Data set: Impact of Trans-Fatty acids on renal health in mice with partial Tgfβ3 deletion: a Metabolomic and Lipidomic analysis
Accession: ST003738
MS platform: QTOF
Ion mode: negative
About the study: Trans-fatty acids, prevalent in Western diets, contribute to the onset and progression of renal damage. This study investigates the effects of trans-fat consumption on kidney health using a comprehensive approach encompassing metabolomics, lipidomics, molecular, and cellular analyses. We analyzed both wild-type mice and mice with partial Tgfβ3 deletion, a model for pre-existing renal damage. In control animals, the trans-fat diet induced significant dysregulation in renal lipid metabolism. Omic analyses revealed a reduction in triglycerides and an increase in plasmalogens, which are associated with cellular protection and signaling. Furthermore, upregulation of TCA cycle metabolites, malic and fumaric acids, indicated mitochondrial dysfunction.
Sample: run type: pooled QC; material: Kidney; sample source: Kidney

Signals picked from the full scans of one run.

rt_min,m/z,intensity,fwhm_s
31.27,368.892,9.7e2,72
31.29,120.938,1.9e3,475
31.31,931.942,1.8e3,601
31.31,154.991,1.1e3,23
31.32,180.905,1.6e3,11
31.34,166.994,1.9e3,190
31.34,202.940,1.6e3,8
31.36,324.886,1.3e3,97
31.36,312.172,1.1e3,201
31.37,290.936,1.1e3,74
31.37,123.878,9.5e2,43
31.37,368.977,9.1e2,15
31.39,1038.926,2.8e3,339
31.39,160.989,2.3e3,124
31.39,576.974,9.5e2,28
31.39,297.900,9.3e2,43
31.41,147.962,1.0e3,75
31.42,262.858,1.3e3,42
31.44,104.957,1.2e3,13
31.46,136.984,3.1e3,178
31.46,172.990,1.0e3,87
31.47,89.025,8.9e2,10
31.51,236.929,1.1e3,39
31.51,143.938,1.0e3,30
31.52,178.952,1.3e3,104
31.52,86.954,1.0e3,125
31.52,388.874,9.9e2,124
31.54,146.961,2.2e3,107
31.54,1024.938,9.5e2,18
31.59,180.914,1.3e3,19
31.61,180.904,1.6e3,8
31.61,188.945,1.1e3,10
31.61,174.878,9.6e2,54
31.61,578.968,9.2e2,47
31.62,256.894,9.6e2,31
31.64,338.874,1.9e3,711
31.66,132.868,3.6e3,309
31.66,99.945,1.3e3,23
31.67,180.899,1.6e3,11
31.69,789.946,9.0e2,8
31.69,596.006,8.9e2,16
31.71,181.992,1.0e3,52
31.71,329.029,9.1e2,31
31.72,213.915,1.1e3,17
31.74,352.854,2.4e3,707
31.74,443.830,9.8e2,274
31.74,200.942,9.0e2,11
31.76,164.928,3.4e3,701
31.76,294.953,2.5e3,617
31.76,134.961,9.6e2,13
31.77,988.929,3.2e3,310
31.77,449.970,9.8e2,13
31.79,1088.923,1.9e3,291
31.81,178.977,1.2e3,64
31.81,204.956,1.1e3,26
31.82,1024.946,1.0e3,13
31.84,393.172,1.8e3,711
31.84,439.890,1.0e3,23
31.84,213.015,9.7e2,39
31.89,94.995,1.1e3,66
31.89,297.901,9.3e2,17
31.91,238.933,9.8e2,36
31.91,333.937,9.2e2,36
31.92,371.900,1.0e3,81
31.96,104.955,1.2e3,47
32.01,157.011,1.1e3,42
32.02,180.900,1.2e3,16
32.07,126.936,1.9e3,181
32.11,439.888,1.2e3,36
32.11,254.925,1.1e3,37
32.12,222.950,8.9e2,17
32.14,317.952,9.4e2,43
32.17,643.849,1.0e3,89
32.17,165.041,1.0e3,65
32.19,602.849,1.2e3,45
32.19,325.906,9.6e2,62
32.21,262.912,1.2e3,77
32.21,702.875,1.0e3,38
32.21,1024.956,9.3e2,15
32.21,322.903,9.0e2,31
32.22,1024.940,1.1e3,39
32.24,161.894,2.3e3,95
32.24,89.025,1.0e3,32
32.26,194.923,2.8e3,63
32.26,802.813,1.3e3,39
32.26,738.822,9.0e2,38
32.27,250.145,1.4e3,78
32.27,534.862,1.1e3,45
32.27,507.875,9.1e2,52
32.29,718.853,1.9e3,74
32.29,860.844,1.8e3,29
32.29,196.920,1.6e3,50
32.31,159.894,2.9e3,104
32.31,854.827,1.3e3,38
32.31,711.838,9.0e2,40
32.32,792.857,2.9e3,30
32.32,928.831,1.4e3,31
32.34,734.826,1.6e3,50
32.34,670.838,1.1e3,47
32.36,724.870,3.5e3,34
